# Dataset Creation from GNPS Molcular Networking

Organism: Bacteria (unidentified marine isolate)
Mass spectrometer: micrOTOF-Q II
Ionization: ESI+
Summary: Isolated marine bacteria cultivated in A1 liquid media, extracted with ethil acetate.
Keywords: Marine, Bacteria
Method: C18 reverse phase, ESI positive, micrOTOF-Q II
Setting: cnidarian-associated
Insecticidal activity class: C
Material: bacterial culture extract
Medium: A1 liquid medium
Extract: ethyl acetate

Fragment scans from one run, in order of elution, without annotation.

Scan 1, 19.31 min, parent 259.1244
Peak m/z:
117.0569, 103.0519, 109.0597, 133.0535, 251.1370, 89.0353, 130.0726, 144.0824, 91.0492, 257.0341, 141.0619, 256.1067, 110.0561, 115.0639, 133.1241, 107.0486, 129.9084, 94.0673
rel_int:
999, 780, 539, 503, 430, 394, 387, 365, 335, 321, 314, 314, 292, 284, 241, 211, 175, 168

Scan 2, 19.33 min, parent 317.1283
Peak m/z:
302.1241, 259.0532, 288.0722, 107.0796, 315.1765, 270.0755, 300.1895, 284.0923, 120.0392, 301.1262, 95.0866, 267.1500, 269.1251, 125.0925, 117.0499, 147.0807, 115.0555, 109.0565, 101.0595, 282.0164, 271.0911, 296.9504, 301.2396, 141.0334, 148.0645, 258.0982, 285.0729, 145.0927, 267.8264, 256.1124, 131.0886, 168.0955, 254.0538, 299.1414, 91.0485, 274.1800
rel_int:
999, 743, 734, 623, 555, 495, 495, 487, 453, 453, 444, 436, 436, 418, 410, 410, 401, 393, 384, 384, 367, 367, 367, 359, 359, 359, 359, 342, 342, 333, 325, 325, 325, 325, 316, 316

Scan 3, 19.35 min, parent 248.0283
Peak m/z:
134.0183, 102.0437, 203.9975, 172.0238, 232.9973, 128.0451, 146.0183, 117.0544, 145.0092, 176.9831, 129.0564, 104.0460, 161.0243, 130.0363, 200.0217, 115.0521, 105.0359, 141.0595, 160.0206, 177.9877, 173.0290, 121.0087, 132.0495, 122.0205, 135.0198, 140.0457, 206.0014, 116.0457, 188.0269, 103.0427, 93.9716, 202.1476, 118.0344, 144.0393, 150.0238, 152.0304
rel_int:
999, 857, 540, 490, 486, 340, 318, 313, 283, 238, 212, 188, 185, 158, 141, 121, 103, 101, 100, 99, 87, 85, 78, 71, 71, 61, 61, 56, 52, 49, 47, 43, 37, 36, 36, 36

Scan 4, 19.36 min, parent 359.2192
Peak m/z:
359.2166, 311.0787, 339.0742, 357.0891, 305.1805, 357.2807, 304.1278, 314.1255, 330.0928, 344.2267, 329.0834, 345.0519, 343.2233, 317.1871, 117.0905, 306.1593, 299.1503, 323.1778, 303.1938, 327.1635, 333.1865, 330.2113, 340.1857, 96.0440, 97.0270, 288.0565, 98.0946, 103.0507, 105.0618, 301.1293, 270.0868, 293.0767, 130.0746, 272.1525, 326.1418, 341.2039
rel_int:
999, 51, 49, 48, 41, 40, 38, 37, 36, 32, 30, 30, 28, 27, 25, 24, 23, 21, 21, 21, 21, 20, 20, 19, 19, 19, 18, 18, 18, 18, 18, 18, 18, 18, 18, 18

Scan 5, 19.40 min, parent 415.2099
Peak m/z:
119.0841, 331.2198, 107.0793, 330.1498, 91.0469, 120.0811, 413.2848, 355.2466, 316.1324, 290.1164, 118.0588, 105.0680, 408.2184, 368.1769, 412.9709, 339.2034, 286.0837, 302.1071, 311.1295, 301.1768, 382.1075, 373.2679, 299.0999, 413.1204, 300.1047, 294.0184, 314.1252, 271.0962, 285.1957, 324.1857, 275.1372, 383.2423, 223.1190, 399.1454, 260.0893, 108.0519
rel_int:
999, 235, 227, 191, 183, 170, 139, 118, 112, 111, 100, 99, 89, 81, 81, 74, 72, 70, 70, 67, 65, 62, 58, 58, 57, 56, 56, 54, 54, 54, 53, 53, 51, 51, 50, 49

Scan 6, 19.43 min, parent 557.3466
Peak m/z:
105.0699, 456.2478, 357.2106, 112.0836, 555.2758, 541.3011, 303.1061, 554.3802, 499.2226, 449.1755, 122.0588, 351.1371, 359.2374, 107.0785, 436.1436, 537.0876, 387.2848, 430.2803, 365.1698, 502.2973, 415.2225, 106.0738, 510.1970, 271.1326, 390.2412, 396.1523, 496.1713, 500.2875, 331.1400, 522.2096, 301.2143, 391.1666, 524.0902, 539.2993, 109.0575, 304.0453
rel_int:
999, 609, 488, 347, 347, 305, 291, 265, 262, 259, 249, 249, 249, 242, 242, 242, 239, 236, 226, 226, 223, 206, 206, 200, 200, 193, 193, 193, 190, 187, 183, 183, 183, 183, 177, 174

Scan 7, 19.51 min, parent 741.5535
Peak m/z:
581.4253, 741.5462, 347.2292, 597.4215, 361.2421, 582.4257, 345.2467, 282.2802, 381.3091, 102.0887, 598.4238, 397.3059, 100.0364, 385.2432, 298.2746, 362.2420, 348.2292, 401.2380, 283.2822, 583.4299, 382.3152, 429.2328, 499.4174, 515.4050, 346.2583, 398.3067, 427.2525, 267.1353, 465.2290, 443.2436
rel_int:
999, 808, 721, 635, 473, 329, 308, 231, 221, 191, 184, 173, 155, 150, 131, 102, 96, 83, 79, 68, 66, 59, 57, 52, 52, 48, 46, 46, 36, 32

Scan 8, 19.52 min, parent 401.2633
Peak m/z:
355.2621, 356.2676, 399.3372, 105.0685, 337.2468, 106.0676, 342.1395, 95.0814, 132.0825, 324.2046, 261.1838, 365.3111, 119.0881, 91.0507, 385.2537, 118.0615, 357.2406, 103.0502, 323.9425, 107.0845, 399.1653, 355.0924, 356.1199, 274.1801, 288.2275, 319.2466, 117.0700, 109.1022
rel_int:
999, 320, 91, 80, 64, 55, 55, 50, 50, 48, 43, 43, 42, 41, 40, 39, 37, 37, 37, 35, 34, 33, 33, 32, 32, 31, 30, 30

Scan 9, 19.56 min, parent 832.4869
Peak m/z:
105.0670, 330.1577, 816.4847, 360.1291, 473.2026, 121.0606, 361.1332, 465.1976, 290.1207, 815.4813, 445.2446, 817.4977, 103.0474, 333.1956, 332.1636, 398.1832, 441.2114, 418.2325, 545.2551, 427.2372, 309.1870, 348.1986, 370.1647, 131.0808, 405.1599, 474.1997, 350.0806, 352.1967, 119.0761, 475.2290, 315.1464, 331.1377, 148.0797, 314.1214, 476.2164, 503.2518
rel_int:
999, 808, 637, 579, 399, 386, 330, 330, 319, 314, 282, 260, 236, 223, 221, 215, 197, 189, 180, 178, 165, 165, 165, 163, 160, 152, 147, 147, 137, 137, 134, 134, 132, 132, 128, 128

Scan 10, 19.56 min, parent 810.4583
Peak m/z:
810.4501, 420.1735, 421.1747, 360.1270, 377.2274, 409.2480, 408.2481, 494.2790, 452.2456, 339.1134, 330.1421, 401.2331, 465.2313, 423.2121, 366.1396, 466.2446, 331.1897, 399.1293, 492.2446, 311.0760, 322.0762, 325.0738, 342.1340, 362.0684, 352.1875, 296.0727, 314.1182, 338.1891, 361.1260, 422.1737, 437.2026, 622.3294, 346.0853, 379.1375, 332.0883, 385.0692
rel_int:
999, 222, 199, 105, 64, 60, 54, 53, 51, 49, 49, 46, 45, 43, 42, 42, 41, 39, 39, 37, 37, 37, 37, 36, 34, 33, 33, 33, 33, 33, 33, 33, 32, 32, 31, 30

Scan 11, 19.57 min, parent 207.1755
Peak m/z:
91.0496, 94.0226, 95.0826, 92.0514, 95.0375, 134.0915, 106.9925, 119.0839, 152.0666, 122.0859, 165.0943, 161.9884
rel_int:
999, 437, 305, 291, 284, 284, 250, 236, 229, 194, 194, 160

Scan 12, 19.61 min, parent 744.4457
Peak m/z:
345.2489, 742.5499, 347.2311, 597.4233, 741.5416, 727.4219, 105.0676, 346.2489, 581.4244, 728.4288, 598.4207, 102.0881, 397.2990, 361.2431, 582.4263, 401.2309, 465.2158, 121.0611, 100.0357, 298.2765, 427.2539, 353.1853, 583.4216, 282.2799, 351.2158, 599.4316, 106.0687, 348.2273, 466.2231, 420.1722, 371.2467, 381.3114, 331.1916, 515.4005, 283.2945, 516.3994
rel_int:
999, 733, 639, 636, 632, 541, 399, 345, 282, 274, 268, 254, 242, 229, 209, 180, 169, 156, 122, 113, 92, 89, 85, 83, 80, 78, 75, 75, 74, 73, 72, 71, 68, 68, 65, 58

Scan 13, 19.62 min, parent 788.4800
Peak m/z:
788.4757, 105.0675, 771.4658, 399.2133, 398.1849, 772.4494, 121.0607, 773.4381, 352.1789, 360.1230, 295.1613, 461.1963, 549.3329, 415.1395, 401.2205, 414.2521, 459.2324, 443.2223, 681.2646, 353.1934, 297.0769, 106.0716, 313.1834, 99.0719, 460.1393, 377.2159, 353.1173, 396.2011, 119.0416, 458.1930, 417.1049, 500.2660, 665.7540, 336.1559, 271.1662, 314.1211
rel_int:
999, 394, 235, 198, 173, 143, 131, 129, 110, 88, 66, 62, 61, 57, 55, 55, 53, 53, 52, 50, 48, 47, 47, 46, 46, 45, 42, 42, 41, 41, 40, 40, 40, 39, 39, 39

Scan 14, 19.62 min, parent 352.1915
Peak m/z:
331.2254, 107.0780, 121.0957, 281.1935, 350.2449, 283.2063, 119.0755, 319.2172, 303.1107, 284.1075, 315.2218, 302.0920, 318.1744, 117.0629, 106.0640, 341.2089, 108.0772, 112.1155, 247.0671, 264.1521, 271.1994, 329.2028, 322.2006, 268.2093, 289.2048, 287.1939, 101.0458, 258.1285, 301.1963, 319.0847, 276.0494, 156.0480, 182.1317, 336.2225, 149.1091, 151.1301
rel_int:
999, 869, 835, 705, 643, 637, 609, 575, 561, 554, 527, 513, 507, 493, 452, 397, 370, 370, 363, 363, 356, 356, 349, 342, 328, 322, 315, 315, 315, 315, 301, 294, 294, 294, 281, 281

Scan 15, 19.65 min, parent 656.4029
Peak m/z:
656.3979, 639.3679, 105.0677, 640.3735, 121.0630, 535.3019, 313.1732, 641.3734, 269.1552, 103.0514, 133.0815, 654.3849, 536.3169, 621.2169, 401.2197, 341.1680, 106.0663, 621.3523, 333.2010, 359.2009, 280.1692, 353.2067, 395.1405, 330.1612, 367.2519, 404.1581, 508.2715, 511.0980, 309.1860, 429.2313, 297.1614, 415.2383, 445.1781, 122.0686, 402.2460, 332.1992
rel_int:
999, 927, 523, 303, 226, 151, 143, 115, 94, 83, 80, 70, 70, 66, 63, 60, 60, 60, 59, 59, 56, 56, 54, 52, 50, 49, 49, 47, 46, 46, 43, 43, 41, 40, 40, 38

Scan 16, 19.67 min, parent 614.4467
Peak m/z:
105.0674, 595.3463, 612.3691, 596.3555, 269.1518, 117.0953, 491.2817, 121.0635, 115.0710, 347.2339, 335.2096, 288.1053, 349.2535, 597.3431, 599.4373, 371.2632, 404.2231, 119.0614, 97.0618, 314.1820, 579.4342, 358.0809, 287.1261, 299.1557, 395.2657, 437.2522, 91.0519, 492.2872, 598.2204, 300.1514, 95.0671, 384.1320, 291.2088, 357.1901, 445.2912, 104.0518
rel_int:
999, 647, 537, 524, 387, 312, 285, 246, 187, 154, 142, 131, 131, 126, 126, 119, 115, 112, 111, 108, 107, 106, 103, 102, 100, 100, 97, 97, 96, 95, 92, 92, 91, 91, 90, 87

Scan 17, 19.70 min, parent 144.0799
Peak m/z:
113.0276, 126.0377, 94.9957, 114.0158, 112.0273
rel_int:
999, 326, 178, 145, 83

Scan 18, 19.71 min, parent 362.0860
Peak m/z:
362.0876, 360.1304, 136.0193, 314.1324, 315.1200, 91.0511, 318.1329, 346.2293, 311.1965, 104.0463, 105.0709, 344.2251, 348.2809, 316.1036, 360.2482, 325.0448, 331.2318, 95.0842, 288.1056, 345.2195, 179.9881, 274.1592, 250.9976, 251.9937, 116.0763, 351.7993, 293.1978, 302.1354, 96.0874, 107.0901, 158.0910, 295.1288, 297.0780, 305.1428, 317.1073, 167.0565
rel_int:
999, 108, 67, 58, 55, 33, 33, 30, 29, 28, 28, 26, 26, 25, 25, 24, 24, 23, 23, 22, 22, 21, 19, 19, 18, 18, 18, 18, 17, 17, 17, 17, 17, 17, 17, 16

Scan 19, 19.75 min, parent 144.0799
Peak m/z:
112.0197, 113.0284, 114.0355, 99.0279
rel_int:
999, 807, 314, 93

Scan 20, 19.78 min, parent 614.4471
Peak m/z:
614.4389, 397.3103, 117.0889, 597.2084, 595.3251, 441.1752, 381.3157, 612.2788, 611.3688, 596.2645, 349.2537, 503.2569, 453.3271, 115.0737, 595.1605, 130.0575, 357.0887, 599.2028, 579.4005, 597.3730, 329.2097, 362.1237, 269.1502, 532.1022, 570.2337, 407.3212, 598.2115, 370.1348, 321.1249, 347.2406, 381.1389, 102.0949, 351.2059, 437.2133, 350.2544, 330.1606
rel_int:
999, 210, 145, 140, 133, 132, 129, 121, 117, 114, 112, 111, 105, 99, 98, 95, 95, 85, 83, 82, 81, 81, 78, 77, 77, 76, 76, 74, 72, 71, 70, 69, 69, 69, 68, 66

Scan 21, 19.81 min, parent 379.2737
Peak m/z:
102.0889, 361.2442, 100.0366, 298.2708, 161.1294, 283.1307, 109.0997, 362.2464, 103.0922, 95.0826, 201.1288, 299.2782, 110.0939, 138.0936, 112.0423, 123.1171, 319.2353, 315.3016, 351.2168
rel_int:
999, 498, 299, 224, 138, 100, 98, 87, 80, 78, 66, 51, 46, 45, 43, 38, 35, 32, 31

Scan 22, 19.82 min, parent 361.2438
Peak m/z:
102.0883, 359.2806, 307.1673, 315.1529, 169.1078, 277.2140, 326.1718, 329.2299, 344.1826, 100.0338, 114.0947, 358.1364, 248.1333, 128.1004, 359.1007, 109.0590, 299.2088, 273.1876, 317.1141, 331.1474, 113.0401, 131.0661, 191.2185, 332.2017, 276.0639, 305.1154, 108.0821, 282.1284, 207.9852, 346.1570, 91.0453, 118.0703, 295.2260, 320.1225, 325.2644, 95.0436
rel_int:
999, 889, 810, 786, 706, 615, 603, 560, 536, 500, 469, 469, 451, 414, 384, 341, 329, 323, 311, 298, 292, 292, 286, 286, 280, 280, 274, 274, 262, 262, 256, 256, 256, 256, 256, 250

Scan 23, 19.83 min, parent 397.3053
Peak m/z:
352.1900, 358.2834, 353.1972, 357.2774, 281.1283, 111.0383, 301.1795, 123.1221, 372.2424, 359.2321, 105.0735, 113.0882, 323.1169, 339.2507, 124.0705, 343.2061, 298.2574, 313.0908, 361.2370, 378.1824, 95.0037, 130.1031, 362.1973, 314.1646, 335.2195, 351.1098, 121.0603, 278.0435, 96.0432, 325.6916, 339.1174, 395.2444, 115.0531, 157.1071, 280.0390, 318.0663
rel_int:
999, 151, 133, 133, 84, 74, 70, 68, 55, 54, 52, 51, 51, 51, 49, 48, 46, 46, 46, 46, 45, 45, 45, 44, 44, 44, 44, 44, 43, 43, 43, 43, 42, 41, 40, 40

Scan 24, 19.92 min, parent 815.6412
Peak m/z:
387.3240, 369.3111, 388.3266, 370.3185, 351.3099, 425.2133, 357.2804, 405.3331, 389.3243, 406.3305, 352.3098, 371.3173, 426.3155, 355.2600, 358.2772, 107.0834, 424.3331, 359.2795
rel_int:
999, 629, 594, 321, 101, 98, 79, 77, 70, 59, 58, 55, 49, 45, 44, 44, 39, 30

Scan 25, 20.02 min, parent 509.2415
Peak m/z:
318.1125, 336.1175, 316.0917, 509.2466, 290.1119, 489.2038, 319.1206, 342.1220, 490.2089, 334.1147, 337.1256, 317.1095, 465.1046, 507.2066, 343.1685, 430.2801, 371.2419, 376.1560, 291.1448, 134.0930, 270.0872, 272.1213, 299.0798, 330.1520, 380.2256, 492.1359, 293.2145, 300.0821, 347.1491, 279.0969, 423.3330, 327.1381, 414.1293, 461.2044, 491.2397, 331.1845
rel_int:
999, 737, 562, 331, 241, 239, 207, 184, 160, 156, 156, 122, 119, 114, 112, 100, 97, 93, 92, 91, 91, 90, 89, 89, 89, 86, 84, 83, 83, 80, 80, 79, 76, 76, 72, 71

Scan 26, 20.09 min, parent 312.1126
Peak m/z:
312.1127, 140.0482, 167.0619, 141.0469, 185.0804, 265.1752, 107.0651, 277.2034, 293.2061, 95.0790, 300.1308, 113.0525, 115.0546, 296.1635, 100.0743, 295.1829, 144.0402, 98.9940, 106.0959, 283.2000, 144.1317, 149.0231, 154.0779, 301.7441, 114.0263, 159.1320, 195.0655, 252.3112, 269.1097, 302.0926, 105.0621, 296.0808, 275.2364, 299.1419, 292.1366, 303.1649
rel_int:
999, 124, 70, 27, 26, 25, 21, 20, 17, 15, 14, 13, 13, 13, 12, 12, 12, 11, 11, 11, 10, 10, 10, 10, 10, 9, 9, 9, 9, 9, 9, 9, 8, 8, 8, 8

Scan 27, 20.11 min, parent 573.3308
Peak m/z:
573.3321, 493.2123, 555.3198, 126.0335, 571.1985, 556.3123, 494.2259, 307.1816, 557.3295, 543.3469, 571.3745, 475.1824, 119.0872, 107.0821, 279.2183, 415.1232, 273.0941, 296.0744, 411.1273, 130.0662, 308.0935, 510.1133, 525.3240, 449.2002, 103.0464, 337.2541, 376.1368, 427.2445, 294.0854, 399.2714, 430.2622, 397.0690, 528.3284, 350.1478, 455.2538, 510.3442
rel_int:
999, 338, 220, 126, 107, 101, 66, 62, 47, 43, 42, 39, 39, 37, 33, 33, 31, 30, 30, 30, 30, 27, 27, 26, 26, 25, 25, 24, 24, 23, 23, 23, 23, 22, 22, 22

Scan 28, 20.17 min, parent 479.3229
Peak m/z:
369.2641, 407.2925, 461.1557, 462.1606, 370.2648, 387.2759, 433.1517, 414.2926, 463.2612, 461.2915, 339.2646, 418.1944, 477.1602, 282.0975, 460.2835, 344.1580, 95.0805, 425.3031, 328.1293, 459.2288, 477.3233, 121.0688, 335.0824, 131.0689, 303.1005, 327.1320, 464.2330, 388.2598, 342.1556, 130.0642, 307.0666, 367.1444, 341.0365, 434.1437, 395.1107, 444.2541
rel_int:
999, 638, 530, 425, 330, 260, 237, 211, 211, 209, 205, 205, 203, 201, 196, 190, 186, 186, 184, 182, 180, 173, 167, 163, 160, 158, 156, 152, 148, 144, 141, 139, 137, 137, 129, 129

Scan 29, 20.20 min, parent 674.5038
Peak m/z:
674.5069, 657.4638, 307.1825, 349.2359, 359.0493, 658.4812, 291.2142, 117.0863, 657.1841, 659.4873, 367.1832, 371.2554, 429.1619, 360.0576, 315.0605, 389.1975, 392.1750, 599.4294, 642.2502, 336.2056, 601.3427, 424.1597, 350.2196, 387.2328, 301.1017, 654.1505, 347.1665, 293.2193, 337.0642, 644.2956, 257.0953, 309.7018, 338.0623, 672.2505, 417.0860, 365.1314
rel_int:
999, 410, 294, 215, 186, 160, 144, 121, 87, 86, 80, 72, 68, 68, 66, 66, 66, 64, 64, 62, 61, 58, 56, 56, 55, 55, 53, 51, 51, 51, 49, 49, 48, 48, 47, 46

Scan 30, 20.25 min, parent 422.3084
Peak m/z:
369.2313, 305.0388, 157.1163, 341.2471, 388.2588, 115.0803, 129.0686, 270.1433, 285.1342, 121.0614, 105.0786, 359.1395, 389.2494, 385.2111, 263.0930, 119.0741, 362.2209, 372.2526, 278.2236, 373.2710, 143.0739, 324.2613, 406.0823, 135.1181, 309.2211, 403.2345, 105.0288, 261.1140, 289.2039, 277.0641, 279.2327, 354.8626, 405.0929, 99.0751, 120.0444, 130.0991
rel_int:
999, 829, 734, 652, 591, 584, 584, 571, 571, 564, 557, 543, 543, 496, 448, 435, 435, 415, 408, 408, 380, 380, 380, 360, 353, 353, 340, 340, 340, 333, 333, 319, 313, 306, 306, 306
